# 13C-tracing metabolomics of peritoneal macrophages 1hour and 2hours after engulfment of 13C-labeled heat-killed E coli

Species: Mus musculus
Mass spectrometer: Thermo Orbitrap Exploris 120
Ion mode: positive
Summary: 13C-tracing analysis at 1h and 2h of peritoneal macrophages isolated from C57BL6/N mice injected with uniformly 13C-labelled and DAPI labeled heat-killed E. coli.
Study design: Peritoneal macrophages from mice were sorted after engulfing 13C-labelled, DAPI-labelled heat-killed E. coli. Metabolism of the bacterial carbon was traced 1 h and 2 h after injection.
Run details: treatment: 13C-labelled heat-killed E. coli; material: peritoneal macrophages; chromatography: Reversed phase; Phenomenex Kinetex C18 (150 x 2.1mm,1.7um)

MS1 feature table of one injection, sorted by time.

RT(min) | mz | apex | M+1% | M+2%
2.62 | 860.544 | 9.5e4 | 42 | -
2.62 | 494.841 | 7.9e4 | 62 | -
2.62 | 219.135 | 7.2e4 | - | -
2.62 | 160.074 | 7.2e4 | - | -
2.62 | 195.160 | 7.2e4 | - | -
2.62 | 235.167 | 7.1e4 | - | -
2.62 | 129.122 | 5.9e4 | - | -
2.62 | 165.077 | 5.7e4 | - | -
2.62 | 217.105 | 5.3e4 | - | -
2.62 | 177.077 | 5.3e4 | - | -
2.62 | 97.076 | 8.2e5 | - | -
2.62 | 111.092 | 6.1e5 | - | -
2.62 | 163.098 | 4.9e5 | 10 | -
2.62 | 424.363 | 4.8e5 | 20 | -
2.62 | 123.079 | 3.7e5 | - | -
2.62 | 429.319 | 3.2e5 | 22 | -
2.62 | 136.087 | 3.1e5 | - | -
2.62 | 140.118 | 2.5e5 | - | -
2.62 | 99.092 | 2.5e5 | - | -
2.62 | 113.108 | 2.3e5 | - | -
2.62 | 152.118 | 2.0e5 | - | -
2.62 | 95.061 | 1.9e5 | - | -
2.62 | 161.082 | 1.7e5 | - | -
2.62 | 114.103 | 1.6e5 | - | -
2.62 | 98.071 | 1.6e5 | - | -
2.62 | 115.050 | 1.5e5 | - | -
2.62 | 115.087 | 1.2e5 | - | -
2.62 | 190.109 | 1.2e5 | - | -
2.62 | 70.065 | 1.1e5 | - | -
2.62 | 127.087 | 8.4e4 | - | -
2.62 | 220.156 | 7.8e4 | - | -
2.62 | 191.129 | 7.7e4 | - | -
2.62 | 221.151 | 6.1e4 | - | -
2.62 | 182.140 | 5.6e4 | - | -
2.62 | 121.064 | 5.3e4 | - | -
2.63 | 385.292 | 1.3e5 | - | -
2.63 | 206.140 | 1.3e5 | - | -
2.63 | 363.311 | 6.0e4 | - | -
2.63 | 380.337 | 1.6e5 | - | -
2.64 | 320.864 | 6.0e4 | - | -
2.64 | 192.124 | 2.0e5 | - | -
2.64 | 341.266 | 1.5e5 | - | -
2.64 | 336.311 | 1.2e5 | - | -
2.64 | 311.164 | 1.1e5 | - | -
2.64 | 751.547 | 9.5e4 | - | -
2.64 | 684.562 | 7.5e4 | - | -
2.64 | 218.140 | 6.5e4 | - | -
2.64 | 456.405 | 6.3e4 | - | -
2.64 | 217.120 | 6.2e4 | - | -
2.64 | 249.182 | 6.0e4 | - | -
2.64 | 156.077 | 5.1e4 | - | -
2.65 | 704.524 | 2.0e5 | - | -
2.65 | 615.488 | 1.2e5 | - | -
2.65 | 76.039 | 1.0e5 | - | -
2.65 | 575.413 | 9.1e4 | - | -
2.65 | 319.284 | 8.4e4 | - | -
2.65 | 767.578 | 5.0e4 | - | -
2.65 | 492.364 | 1.6e5 | - | -
2.65 | 586.309 | 9.3e4 | - | -
2.65 | 501.340 | 5.4e4 | - | -
2.66 | 526.432 | 6.3e5 | 35 | -
2.66 | 618.247 | 6.4e4 | - | -
2.66 | 297.240 | 2.7e5 | 19 | -
2.66 | 470.351 | 1.8e5 | 42 | -
2.66 | 300.290 | 1.4e5 | - | -
2.66 | 472.828 | 1.0e5 | - | -
2.66 | 89.008 | 6.5e4 | - | -
2.67 | 742.573 | 1.3e5 | 48 | -
2.67 | 857.589 | 7.1e4 | - | -
2.67 | 878.567 | 5.7e4 | - | -
2.67 | 482.405 | 7.1e5 | 27 | -
2.67 | 810.599 | 2.3e5 | - | -
2.67 | 728.521 | 2.3e5 | 39 | -
2.67 | 450.815 | 1.3e5 | 50 | -
2.67 | 785.490 | 8.4e4 | - | -
2.67 | 743.532 | 8.1e4 | - | -
2.67 | 361.167 | 6.7e4 | - | -
2.67 | 554.478 | 6.4e4 | - | -
2.67 | 512.394 | 6.4e4 | - | -
2.68 | 732.554 | 8.5e5 | 44 | 12
2.68 | 707.542 | 1.8e5 | - | -
2.68 | 448.337 | 1.6e5 | 44 | -
2.68 | 110.522 | 1.2e5 | - | -
2.68 | 112.520 | 1.2e5 | - | -
2.68 | 444.338 | 6.6e4 | - | -
2.68 | 402.321 | 5.9e4 | - | -
2.68 | 407.277 | 8.4e4 | - | -
2.68 | 233.151 | 7.1e4 | - | -
2.68 | 428.802 | 6.6e4 | - | -
2.69 | 640.536 | 6.8e4 | - | -
2.70 | 757.580 | 1.1e5 | - | -
2.70 | 784.487 | 1.6e5 | - | -
2.70 | 790.590 | 1.5e5 | 39 | -
2.70 | 216.151 | 5.6e4 | - | -
2.70 | 756.552 | 5.6e4 | - | -
2.70 | 189.113 | 5.2e4 | - | -
2.70 | 587.424 | 5.1e4 | - | -
2.70 | 762.505 | 7.4e5 | - | -
2.70 | 761.594 | 6.6e5 | 47 | -
2.70 | 760.591 | 1.7e5 | - | -
2.70 | 82.281 | 1.5e5 | - | -
2.70 | 755.573 | 6.8e4 | - | -
2.70 | 108.056 | 5.8e4 | - | -
2.71 | 746.563 | 2.0e5 | 48 | -
2.71 | 98.014 | 7.8e4 | - | -
2.71 | 565.411 | 6.6e4 | - | -
2.72 | 397.724 | 6.6e4 | - | -
2.72 | 707.492 | 5.6e4 | - | -
2.73 | 702.537 | 3.8e5 | 38 | -
2.73 | 763.508 | 3.3e5 | 23 | -
2.73 | 112.520 | 1.2e5 | - | -
2.73 | 537.421 | 6.9e4 | - | -
2.73 | 184.002 | 6.1e4 | - | -
2.73 | 82.392 | 6.1e4 | - | -
2.73 | 545.341 | 5.6e4 | - | -
2.73 | 110.522 | 1.8e5 | - | -
2.74 | 658.511 | 5.5e5 | 40 | 8
2.74 | 663.468 | 7.5e4 | - | -
2.74 | 181.988 | 6.9e4 | - | -
2.74 | 596.510 | 5.9e4 | - | -
2.74 | 178.991 | 5.7e4 | - | -
2.74 | 544.338 | 2.2e5 | - | -
2.74 | 759.589 | 1.7e5 | - | -
2.74 | 394.353 | 1.5e5 | - | -
2.74 | 112.519 | 1.2e5 | - | -
2.74 | 350.326 | 9.9e4 | - | -
2.74 | 521.385 | 9.3e4 | - | -
2.74 | 614.484 | 7.8e5 | 36 | 8
2.74 | 522.356 | 6.3e5 | 29 | 8
2.74 | 619.439 | 1.2e5 | 44 | -
2.74 | 687.201 | 5.4e4 | - | -
2.75 | 128.118 | 1.2e6 | - | -
2.75 | 126.103 | 1.1e6 | - | -
2.75 | 87.092 | 1.1e6 | - | -
2.75 | 110.071 | 1.0e6 | - | -
2.75 | 97.076 | 9.5e5 | - | -
2.75 | 101.071 | 9.0e5 | - | -
2.75 | 153.114 | 7.9e5 | - | -
2.75 | 111.092 | 7.0e5 | - | -
2.75 | 112.087 | 7.0e5 | - | -
2.75 | 163.098 | 6.8e5 | - | -
2.75 | 140.082 | 6.5e5 | - | -
2.75 | 122.071 | 5.3e5 | - | -
2.75 | 123.079 | 4.6e5 | - | -
2.75 | 99.092 | 3.3e5 | - | -
2.75 | 136.087 | 3.2e5 | - | -
2.75 | 161.082 | 3.1e5 | - | -
2.75 | 149.082 | 3.0e5 | - | -
2.75 | 125.090 | 2.2e5 | - | -
2.75 | 194.140 | 2.1e5 | - | -
2.75 | 95.061 | 2.1e5 | - | -
2.75 | 98.071 | 1.9e5 | - | -
2.75 | 129.066 | 1.7e5 | - | -
2.75 | 138.066 | 1.6e5 | - | -
2.75 | 148.087 | 1.4e5 | - | -
2.75 | 142.098 | 1.3e5 | - | -
2.75 | 101.108 | 1.2e5 | - | -
2.75 | 86.080 | 1.2e5 | - | -
2.75 | 200.093 | 1.0e5 | - | -
2.75 | 170.092 | 9.9e4 | - | -
2.75 | 84.064 | 8.0e4 | - | -
2.75 | 181.108 | 7.8e4 | - | -
2.75 | 96.056 | 7.7e4 | - | -
2.75 | 280.097 | 6.1e4 | - | -
2.75 | 425.287 | 6.0e4 | - | -
2.75 | 247.167 | 5.9e4 | - | -
2.75 | 219.135 | 5.8e4 | - | -
2.75 | 171.160 | 5.7e4 | - | -
2.75 | 167.129 | 3.7e5 | - | -
2.75 | 140.118 | 2.0e5 | - | -
2.75 | 131.082 | 1.7e5 | - | -
2.75 | 70.065 | 1.3e5 | - | -
2.75 | 125.107 | 1.3e5 | - | -
2.75 | 499.372 | 9.0e4 | 73 | -
2.75 | 70.048 | 5.9e4 | - | -
2.75 | 420.332 | 5.3e4 | - | -
2.75 | 119.014 | 5.2e4 | - | -
2.76 | 570.458 | 1.0e6 | 29 | 5
2.76 | 504.306 | 2.8e5 | 32 | -
2.76 | 575.413 | 1.8e5 | 32 | -
2.76 | 140.996 | 1.4e5 | - | -
2.76 | 686.201 | 1.0e5 | - | -
2.76 | 182.962 | 5.5e4 | - | -
2.76 | 142.991 | 5.4e4 | - | -
2.76 | 501.849 | 5.2e4 | - | -
2.76 | 389.397 | 5.0e4 | - | -
2.76 | 110.522 | 1.7e5 | - | -
2.77 | 477.358 | 9.0e4 | - | -
2.77 | 526.432 | 1.1e6 | 32 | 5
2.77 | 554.176 | 5.9e5 | 36 | 22
2.77 | 531.388 | 2.0e5 | 34 | -
2.77 | 559.132 | 1.8e5 | 34 | 21
2.77 | 371.101 | 1.8e5 | - | -
2.77 | 96.068 | 7.5e4 | - | -
2.77 | 537.149 | 6.2e4 | - | -
2.78 | 113.017 | 2.3e5 | - | -
2.78 | 703.476 | 1.7e5 | 58 | -
2.78 | 388.394 | 1.4e5 | - | -
2.78 | 698.521 | 9.9e4 | 56 | -
2.78 | 172.115 | 7.5e4 | - | -
